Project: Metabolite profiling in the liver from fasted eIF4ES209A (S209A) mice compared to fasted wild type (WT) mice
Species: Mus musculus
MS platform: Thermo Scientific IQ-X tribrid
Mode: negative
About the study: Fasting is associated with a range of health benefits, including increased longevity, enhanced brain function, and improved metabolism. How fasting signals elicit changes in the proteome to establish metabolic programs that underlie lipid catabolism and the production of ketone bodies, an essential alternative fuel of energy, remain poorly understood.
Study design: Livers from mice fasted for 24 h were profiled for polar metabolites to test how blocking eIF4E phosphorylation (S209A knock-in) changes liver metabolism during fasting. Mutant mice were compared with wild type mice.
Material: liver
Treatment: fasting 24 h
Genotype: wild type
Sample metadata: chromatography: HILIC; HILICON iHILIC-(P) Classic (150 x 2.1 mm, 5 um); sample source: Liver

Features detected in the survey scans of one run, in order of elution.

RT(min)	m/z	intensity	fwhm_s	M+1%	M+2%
9.47	298.093	1.6e4	11	-	-
9.47	200.994	1.3e4	8	-	-
9.47	357.070	1.3e4	11	-	-
9.47	442.975	1.2e4	9	-	-
9.50	272.000	3.5e4	9	-	-
9.50	380.102	2.4e4	9	-	-
9.50	301.093	2.3e4	9	-	-
9.50	199.001	2.1e4	11	-	-
9.50	114.020	1.7e4	277	-	-
9.50	622.080	1.7e4	8	-	-
9.50	665.214	1.7e4	19	24	-
9.50	270.932	1.5e4	13	-	-
9.50	158.009	1.5e4	30	-	-
9.52	356.999	3.4e4	9	-	-
9.52	358.948	1.5e4	8	-	-
9.52	134.895	1.5e4	17	-	-
9.52	349.054	1.2e4	9	-	-
9.52	280.013	1.2e4	17	-	-
9.55	196.895	1.5e5	17	-	-
9.55	652.171	1.4e5	8	25	12
9.55	325.582	7.3e4	8	25	-
9.55	298.024	6.6e4	11	10	-
9.55	661.073	2.5e4	8	-	-
9.55	226.039	1.9e4	9	-	-
9.55	197.895	1.7e4	17	-	-
9.55	254.034	1.6e4	11	-	-
9.55	78.961	1.4e4	23	-	-
9.58	168.963	3.2e4	9	-	-
9.58	170.997	3.1e4	33	-	-
9.58	422.087	2.7e4	9	-	-
9.58	316.104	2.1e4	9	-	-
9.58	275.088	1.5e4	8	-	-
9.58	392.077	1.4e4	11	-	-
9.58	564.063	1.4e4	8	-	-
9.60	332.110	1.7e5	8	12	-
9.60	284.978	6.6e4	9	22	-
9.60	264.474	5.4e4	9	-	-
9.60	90.971	4.8e4	16	-	-
9.60	570.963	4.6e4	9	27	17
9.60	625.935	4.2e4	9	25	17
9.60	516.973	3.7e4	6	35	-
9.60	587.979	3.2e4	9	27	-
9.60	545.968	2.9e4	9	20	20
9.60	325.071	2.0e4	8	-	-
9.60	252.490	1.6e4	9	-	-
9.60	407.064	1.5e4	9	-	-
9.60	549.940	1.4e4	9	-	-
9.60	621.037	1.3e4	6	-	-
9.60	723.912	1.3e4	9	-	-
9.60	392.903	1.3e4	9	-	-
9.60	543.937	1.3e4	9	-	-
9.63	317.099	7.0e4	9	13	-
9.63	369.067	3.0e4	9	-	-
9.63	499.116	2.8e4	8	-	-
9.63	243.062	2.1e4	14	-	-
9.63	288.084	1.8e4	11	-	-
9.63	114.936	1.8e4	27	-	-
9.63	261.073	1.5e4	8	-	-
9.66	426.022	1.8e5	16	11	3
9.66	306.065	1.2e5	8	13	-
9.66	204.999	3.2e4	25	-	-
9.66	274.093	1.8e4	8	-	-
9.66	231.110	1.4e4	8	-	-
9.68	102.056	1.3e5	22	5	-
9.68	172.025	1.5e4	8	-	-
9.71	165.040	8.0e4	11	5	-
9.71	82.452	4.6e4	11	-	-
9.71	303.083	4.4e4	9	-	-
9.71	679.193	2.3e4	17	34	-
9.71	105.019	2.0e4	45	-	-
9.73	620.020	1.9e5	8	20	5
9.73	840.044	1.1e5	9	24	7
9.73	290.099	7.4e4	8	-	-
9.73	764.049	4.1e4	9	24	-
9.73	154.975	2.0e4	11	-	-
9.73	247.057	1.9e4	9	-	-
9.73	862.025	1.8e4	11	26	-
9.73	229.047	1.5e4	8	-	-
9.76	310.008	8.1e4	8	24	-
9.76	236.023	2.4e4	8	-	-
9.76	305.110	1.6e4	8	-	-
9.76	370.978	1.6e4	6	-	-
9.76	284.911	1.2e4	13	-	-
9.79	94.981	1.6e5	59	-	-
9.79	338.066	7.1e4	9	12	-
9.79	210.972	2.2e4	9	-	-
9.79	332.021	1.6e4	8	-	-
9.81	326.021	1.9e5	9	25	-
9.81	653.155	8.8e4	9	26	12
9.81	326.074	7.7e4	9	25	-
9.81	356.990	3.8e4	9	-	-
9.81	674.027	2.9e4	9	-	-
9.81	205.035	2.5e4	9	-	-
9.81	72.450	2.2e4	9	-	-
9.81	329.513	2.2e4	9	-	-
9.81	317.088	1.7e4	8	-	-
9.81	72.451	1.4e4	9	-	-
9.84	282.953	1.0e5	11	-	-
9.84	593.043	3.6e4	8	14	-
9.84	402.011	3.4e4	9	-	-
9.84	175.025	3.3e4	8	-	-
9.87	449.024	1.5e5	6	15	-
9.87	289.068	1.2e5	12	10	-
9.87	332.031	1.1e5	9	20	-
9.87	271.057	8.1e4	12	11	-
9.87	268.974	2.4e4	11	-	-
9.87	555.598	1.7e4	9	35	-
9.87	252.943	1.5e4	8	-	-
9.87	407.053	1.2e4	8	-	-
9.89	387.035	2.1e5	8	11	-
9.89	665.069	1.8e5	9	21	-
9.89	588.075	1.6e5	8	18	5
9.89	96.962	1.3e5	9	8	-
9.89	194.936	7.8e4	12	-	-
9.89	216.909	5.6e4	8	-	-
9.89	293.534	2.4e4	9	-	-
9.89	243.018	1.7e4	5	-	-
9.89	134.895	1.6e4	9	-	-
9.92	79.957	1.8e5	8	-	-
9.92	196.932	7.0e4	8	-	-
9.92	195.927	6.8e4	6	-	-
9.92	97.959	5.6e4	9	-	-
9.92	118.942	3.9e4	11	-	-
9.92	176.917	3.8e4	6	-	-
9.94	154.966	4.4e4	17	-	-
9.94	807.079	2.6e4	6	-	-
9.97	388.055	6.7e4	6	-	-
9.97	365.091	4.0e4	12	17	-
9.97	174.937	2.3e4	8	-	-
9.97	404.044	2.3e4	14	-	-
10.00	667.064	1.5e5	8	45	57
10.00	74.025	1.2e5	8	-	-
10.00	254.991	7.9e4	8	-	-
10.00	333.029	7.2e4	8	37	-
10.00	272.089	6.1e4	8	-	-
10.00	304.061	4.6e4	8	-	-
10.00	73.029	3.9e4	277	-	-
10.00	966.204	3.8e4	8	71	-
10.00	672.058	3.0e4	9	57	47
10.00	731.096	2.7e4	14	41	-
10.00	296.063	2.3e4	8	-	-
10.00	152.789	2.2e4	8	-	-
10.00	76.268	1.5e4	8	-	-
10.00	991.690	1.3e4	8	-	-
10.00	929.299	1.3e4	25	53	-
10.02	129.019	1.9e5	9	6	-
10.02	85.029	1.0e5	28	6	-
10.02	633.126	9.0e4	11	21	9
10.02	195.051	6.2e4	14	-	-
10.02	611.085	3.7e4	8	26	-
10.02	322.060	3.4e4	8	-	-
10.02	305.047	3.2e4	9	-	-
10.02	152.785	3.1e4	9	-	-
10.02	334.027	3.1e4	8	31	-
10.02	338.049	2.9e4	9	-	-
10.02	152.535	2.1e4	9	-	-
10.02	305.052	2.1e4	8	-	-
10.02	273.062	2.1e4	8	-	-
10.02	649.098	1.8e4	11	37	-
10.02	76.267	1.8e4	8	-	-
10.02	378.061	1.4e4	8	-	-
10.05	261.073	4.9e4	9	-	-
10.05	247.057	4.6e4	8	-	-
10.05	353.004	4.3e4	8	-	-
10.05	229.047	2.9e4	8	-	-
10.05	175.998	1.6e4	8	-	-
10.07	554.123	1.3e5	9	23	10
10.07	276.558	3.0e4	9	-	-
10.07	695.188	1.5e4	9	-	-
10.07	223.046	1.3e4	14	-	-
10.07	149.009	1.2e4	12	-	-
10.07	197.040	1.2e4	11	-	-
10.10	395.088	8.8e4	11	14	-
10.10	91.030	4.2e4	12	-	-
10.10	610.113	2.8e4	8	-	-
10.10	112.988	1.8e4	64	-	-
10.10	400.049	1.8e4	6	-	-
10.10	266.900	1.8e4	6	-	-
10.10	203.056	1.7e4	12	-	-
10.12	74.025	1.2e5	11	-	-
10.12	744.083	9.8e4	8	24	6
10.12	98.025	9.2e4	83	-	-
10.12	371.538	9.0e4	8	7	-
10.12	246.062	6.5e4	8	-	-
10.12	231.992	5.5e4	8	-	-
10.12	228.051	3.9e4	8	-	-
10.12	372.040	1.8e4	9	34	-
10.15	773.197	1.5e5	8	33	15
10.15	386.095	5.2e4	8	35	-
10.15	217.072	4.1e4	9	-	-
10.15	339.075	2.9e4	9	-	-
10.15	114.936	1.3e4	17	-	-
10.18	336.016	1.8e5	9	8	4
10.20	267.039	5.7e4	8	-	-
10.20	191.028	5.5e4	9	-	-
10.20	167.504	3.4e4	9	-	-
10.20	191.033	2.4e4	11	-	-
10.20	111.012	1.9e4	8	-	-
10.20	254.698	1.7e4	9	-	-
10.20	191.036	1.5e4	8	-	-
10.23	87.009	1.5e5	14	4	-
10.23	275.017	7.7e4	14	8	-
10.23	217.016	7.6e4	9	6	-
10.23	546.074	6.5e4	9	45	-
10.23	273.002	5.8e4	9	-	-
10.23	294.993	2.5e4	11	-	-
10.23	267.289	2.3e4	8	-	-
10.23	231.000	2.3e4	11	-	-
10.23	216.020	2.1e4	9	-	-
10.23	554.060	1.8e4	8	35	-
10.23	640.140	1.3e4	9	-	-
10.25	191.011	4.8e4	9	-	-
10.31	482.961	8.0e4	9	10	-
10.31	251.962	2.9e4	8	21	-
10.31	201.136	2.5e4	11	-	-
10.31	506.573	1.8e4	9	-	-
10.31	402.995	1.3e4	14	-	-
10.33	621.037	6.6e4	9	22	-
10.33	504.931	3.3e4	9	23	-
10.33	463.986	1.2e4	9	-	-
10.36	301.531	2.7e4	9	-	-
10.36	219.051	2.1e4	9	-	-
10.38	189.040	5.7e4	9	-	-
10.38	196.895	3.3e4	13	-	-
10.38	296.044	1.6e4	8	-	-
10.41	773.197	8.5e4	8	30	14
10.41	157.014	5.4e4	8	-	-
10.41	116.983	4.0e4	13	-	-
10.41	386.095	3.1e4	9	-	-
10.41	194.946	2.1e4	71	-	-
10.41	307.151	2.0e4	16	21	-
10.41	262.057	1.5e4	9	-	-
10.41	176.936	1.5e4	75	-	-
10.44	366.026	1.3e4	9	-	-
10.44	267.054	1.2e4	9	-	-
10.46	187.025	1.1e5	8	8	-
10.46	765.100	8.2e4	11	57	-
10.46	125.024	6.7e4	11	7	-
10.46	509.731	2.5e4	9	50	-
10.46	616.111	1.8e4	9	44	-
10.46	99.045	1.8e4	216	-	-
10.46	188.056	1.6e4	16	-	-
10.49	297.065	7.5e4	9	12	-
10.49	145.014	2.7e4	11	-	-
10.49	382.297	1.2e4	11	-	-
10.51	304.061	2.1e5	11	-	-
10.51	382.046	1.6e4	11	-	-
10.51	409.110	1.2e4	9	-	-
10.54	625.186	5.2e4	9	27	-
10.54	217.035	4.8e4	8	-	-
10.54	140.010	3.6e4	11	-	-
10.57	184.000	8.8e4	11	6	-
10.57	386.033	1.9e4	8	-	-
10.59	298.033	5.3e4	8	-	-
10.62	74.025	1.2e5	180	-	-
10.62	118.951	1.5e4	154	-	-
10.65	248.973	3.3e4	38	-	-
10.65	162.893	2.7e4	11	-	-
10.65	215.056	2.7e4	102	-	-
10.65	240.871	1.9e4	13	-	-
10.65	160.893	1.7e4	11	-	-
10.65	156.895	1.5e4	11	-	-
10.65	159.894	1.5e4	13	-	-
10.65	93.019	1.4e4	52	-	-
10.65	338.989	1.3e4	16	-	-
10.67	238.870	1.3e4	11	-	-
10.70	134.895	4.0e4	33	-	-
10.72	264.952	2.2e4	14	-	-
10.72	173.045	1.9e4	210	-	-
10.75	80.965	9.3e4	189	-	-
10.75	157.050	2.6e4	274	-	-
10.75	247.046	2.0e4	8	-	-
10.78	210.540	2.9e4	9	-	-
10.78	283.049	2.8e4	8	-	-
10.78	119.035	2.0e4	282	-	-
10.78	318.512	1.7e4	8	-	-
10.78	444.069	1.6e4	9	-	-
10.80	121.029	1.2e5	267	-	-
10.80	230.530	6.9e4	8	15	-
10.80	638.030	2.8e4	9	21	-
10.80	184.061	2.2e4	145	-	-
10.80	368.999	1.3e4	8	-	-
10.83	462.066	6.0e4	8	18	-
10.83	237.099	2.3e4	13	-	-
10.86	140.072	4.1e4	167	-	-
10.86	128.072	1.3e4	19	-	-
10.91	714.249	1.5e4	9	40	-
10.91	136.962	1.4e4	95	-	-
10.93	129.019	1.3e5	9	6	-
10.93	173.009	4.7e4	8	-	-
10.93	99.009	1.6e4	54	-	-
10.93	601.009	1.4e4	9	-	-
10.96	579.027	1.2e5	8	16	6
10.99	916.212	4.8e4	8	39	20
10.99	457.603	2.0e4	9	31	-
11.04	194.906	7.4e4	19	-	-
11.04	163.025	2.3e4	68	-	-
11.07	189.124	3.6e4	9	-	-
11.07	543.952	3.5e4	11	24	-
11.07	117.929	2.9e4	62	-	-
11.07	271.473	2.1e4	11	-	-
11.07	269.033	1.7e4	11	-	-
11.07	195.906	1.4e4	14	-	-
11.07	115.921	1.3e4	11	-	-
11.07	114.934	1.2e4	46	-	-
11.09	195.051	1.0e5	39	7	-
11.09	521.983	5.8e4	11	11	-
11.09	170.997	2.9e4	98	-	-
11.09	135.030	2.3e4	90	-	-
11.09	285.154	1.9e4	13	-	-
11.09	165.040	1.7e4	69	-	-
11.09	251.041	1.6e4	16	-	-
11.09	338.988	1.4e4	11	-	-
11.12	239.023	2.9e4	9	-	-
11.12	84.009	2.8e4	276	-	-
11.14	575.599	1.5e4	10	58	-
11.20	123.902	1.0e5	64	-	-
11.20	93.019	1.4e4	16	-	-
11.20	97.041	1.3e4	219	-	-
11.22	130.051	2.2e4	282	-	-
11.22	97.029	1.8e4	280	-	-
11.25	98.025	1.0e5	179	-	-
11.25	100.040	3.5e4	282	-	-
11.28	166.023	2.7e4	208	-	-
11.33	91.030	4.3e4	19	-	-
11.33	158.944	1.3e4	49	-	-
11.38	254.981	2.4e4	10	-	-
11.38	159.114	1.7e4	13	-	-
11.38	285.134	1.6e4	134	-	-
11.46	225.007	7.5e4	9	7	-
11.46	326.197	1.5e4	107	25	-
11.49	130.931	2.2e4	228	-	-
11.51	196.867	1.4e4	92	-	-
11.54	107.934	2.6e4	199	-	-
11.54	214.832	1.7e4	89	-	-
11.57	105.936	5.8e4	145	-	-
11.62	116.934	1.3e4	24	-	-
11.65	91.030	4.9e4	14	-	-
11.65	609.129	2.2e4	11	34	-
11.67	244.166	1.6e5	11	13	-
11.67	306.167	6.8e4	11	-	-
11.67	201.088	5.0e4	11	10	-
11.67	229.143	3.2e4	11	-	-
11.67	287.172	2.5e4	11	-	-
11.67	214.119	1.9e4	11	-	-
11.67	230.151	1.6e4	11	-	-
11.67	144.066	1.4e4	279	-	-
11.67	157.098	1.2e4	13	-	-
11.70	96.009	5.3e4	218	-	-
11.70	112.937	5.2e4	9	-	-
11.72	95.025	2.1e4	219	-	-
11.80	843.291	1.3e4	9	50	-
11.83	93.019	1.5e4	47	-	-
11.83	99.009	1.5e4	59	-	-
11.88	372.013	4.1e4	10	-	-
11.88	745.034	2.4e4	10	26	-
11.88	254.981	1.7e4	10	-	-
11.91	323.146	4.2e4	13	12	-
11.91	327.181	2.5e4	103	21	-
11.91	187.061	1.3e4	140	-	-
11.93	224.165	9.3e4	103	15	-
11.93	124.007	3.2e4	41	-	-
11.93	309.170	2.6e4	118	-	-
11.96	265.057	2.4e4	16	-	-
11.99	169.098	9.2e4	52	9	-
11.99	313.185	6.4e4	13	12	-
11.99	185.090	2.4e4	13	-	-
11.99	230.075	1.7e4	14	-	-
11.99	146.966	1.3e4	19	-	-
12.01	154.062	2.3e4	16	-	-
12.01	170.082	1.3e4	140	-	-
12.09	91.030	4.0e4	19	-	-
12.09	126.056	1.6e4	201	-	-
12.15	93.019	1.6e4	21	-	-
12.17	239.140	4.6e4	144	-	-
12.20	88.040	1.3e5	10	-	-
12.23	212.075	3.3e4	272	25	-
12.25	238.108	3.5e4	139	-	-
12.25	293.176	1.6e4	123	21	-
12.25	505.979	1.4e4	11	-	-
12.28	83.014	1.6e4	280	-	-
12.28	88.004	1.5e4	280	-	-
12.28	116.934	1.4e4	38	-	-
12.30	237.124	1.5e5	129	13	-
12.30	91.030	3.9e4	17	-	-
12.30	92.025	1.6e4	219	-	-
12.33	123.902	1.3e5	114	-	-
12.33	308.186	3.4e4	107	-	-
12.33	205.832	3.0e4	24	-	-
12.36	203.834	2.8e4	24	-	-
12.36	114.936	2.5e4	123	-	-
12.36	129.056	1.9e4	279	-	-
12.36	109.041	1.6e4	218	-	-
12.36	194.868	1.5e4	104	-	-
12.36	229.072	1.4e4	144	-	-
12.36	223.798	1.4e4	21	-	-
12.36	207.830	1.2e4	25	-	-
12.38	114.902	2.3e4	277	-	-
12.38	132.868	1.9e4	35	-	-
12.38	86.025	1.8e4	280	-	-
